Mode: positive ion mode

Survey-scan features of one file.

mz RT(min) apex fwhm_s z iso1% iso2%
261.126 3.47 9.1e0 4 - - -
112.018 3.48 1.7e1 8 - - -
583.165 3.49 4.3e1 3 - - -
169.988 3.49 1.0e1 5 - - -
102.029 3.49 8.1e0 6 - - -
111.025 3.50 5.1e1 14 - - -
141.970 3.50 4.7e1 5 - - -
113.969 3.50 2.5e1 4 - - -
128.951 3.51 2.5e1 7 - - -
110.020 3.51 2.0e1 4 - - -
130.974 3.53 6.7e1 22 - - -
110.024 3.55 2.0e1 7 - - -
139.037 3.55 1.6e1 4 - - -
501.174 3.55 1.5e1 4 - - -
437.183 3.56 3.9e1 3 - - -
424.164 3.56 6.1e0 5 - - -
391.133 3.56 5.1e0 5 - - -
147.056 3.57 1.0e1 5 - - -
1199.287 3.60 2.3e1 3 - - -
597.145 3.61 7.4e1 4 - - -
682.081 3.61 2.5e1 4 - - -
1185.407 3.62 2.9e1 3 - - -
178.060 3.64 2.8e1 2 - - -
369.132 3.65 9.8e1 4 - - -
111.023 3.70 4.8e1 4 - - -
112.017 3.70 1.8e1 5 - - -
143.049 3.71 5.1e0 4 - - -
113.963 3.72 2.0e1 4 - - -
130.021 3.72 1.0e1 4 - - -
141.965 3.73 4.6e1 11 - - -
114.979 3.73 1.4e1 3 - - -
130.971 3.74 5.9e1 7 - - -
101.049 3.74 6.1e0 3 - - -
158.008 3.77 2.3e1 3 - - -
411.169 3.78 3.6e1 2 - - -
209.121 3.79 1.2e1 4 - - -
597.165 3.80 9.5e1 3 - - -
1214.206 3.81 1.2e2 3 - - -
1185.302 3.81 7.7e1 6 - - -
423.160 3.81 3.3e1 4 - - -
407.180 3.81 1.0e2 4 - - -
1218.218 3.85 2.1e1 5 - - -
610.121 3.86 3.1e1 5 - - -
987.332 3.86 2.9e1 5 - - -
339.077 3.86 2.6e1 4 - - -
111.025 3.87 3.8e1 5 - - -
600.122 3.88 8.9e1 4 - - -
593.128 3.89 5.0e1 3 - - -
1021.281 3.92 1.6e1 4 - - -
1276.243 3.93 1.0e2 3 - - -
449.111 3.93 8.3e1 2 - - -
669.079 3.93 1.5e1 5 - - -
635.149 3.94 7.0e1 3 - - -
627.176 3.95 9.6e1 5 - - -
754.084 3.95 3.2e1 3 - - -
636.228 3.96 2.1e1 4 - - -
1000.130 3.97 5.0e1 3 - - -
113.964 3.97 2.0e1 4 - - -
202.962 3.97 1.4e1 6 - - -
111.026 3.98 6.0e1 8 - - -
139.023 3.99 9.8e0 7 - - -
598.208 4.02 1.0e1 3 - - -
111.985 4.02 9.1e0 6 - - -
113.968 4.04 2.7e1 10 - - -
957.151 4.08 1.1e2 3 - - -
926.232 4.08 5.5e1 3 - - -
112.016 4.08 2.1e1 3 - - -
110.020 4.08 1.5e1 6 - - -
479.041 4.09 6.5e1 3 - - -
159.981 4.09 9.1e0 5 - - -
613.140 4.10 4.4e1 4 - - -
788.221 4.10 3.3e1 5 - - -
141.961 4.11 3.2e1 4 - - -
641.190 4.14 4.2e1 4 - - -
141.057 4.16 3.3e1 3 - - -
659.101 4.17 4.4e1 3 - - -
939.284 4.19 6.6e1 5 - - -
159.105 4.20 9.5e1 3 - - -
177.116 4.20 4.8e1 4 - - -
727.227 4.20 2.0e1 5 - - -
613.141 4.21 1.9e1 5 - - -
149.954 4.25 7.1e0 4 - - -
332.106 4.25 3.9e1 3 - - -
128.964 4.26 2.1e1 3 - - -
1213.300 4.29 1.1e2 3 - - -
596.565 4.29 9.4e1 3 - - -
563.216 4.30 1.0e2 3 - - -
1837.292 4.30 9.2e1 3 - - -
691.103 4.30 9.1e0 4 - - -
603.142 4.30 1.5e1 4 - - -
141.969 4.34 3.3e1 7 - - -
130.972 4.35 6.7e1 6 - - -
111.025 4.36 6.2e1 19 - - -
159.970 4.36 2.3e1 5 - - -
593.171 4.36 7.0e1 3 - - -
742.235 4.36 3.5e1 3 - - -
612.176 4.36 3.3e1 5 - - -
113.968 4.37 3.0e1 7 - - -
406.062 4.39 7.6e1 4 - - -
337.074 4.39 6.7e1 4 - - -
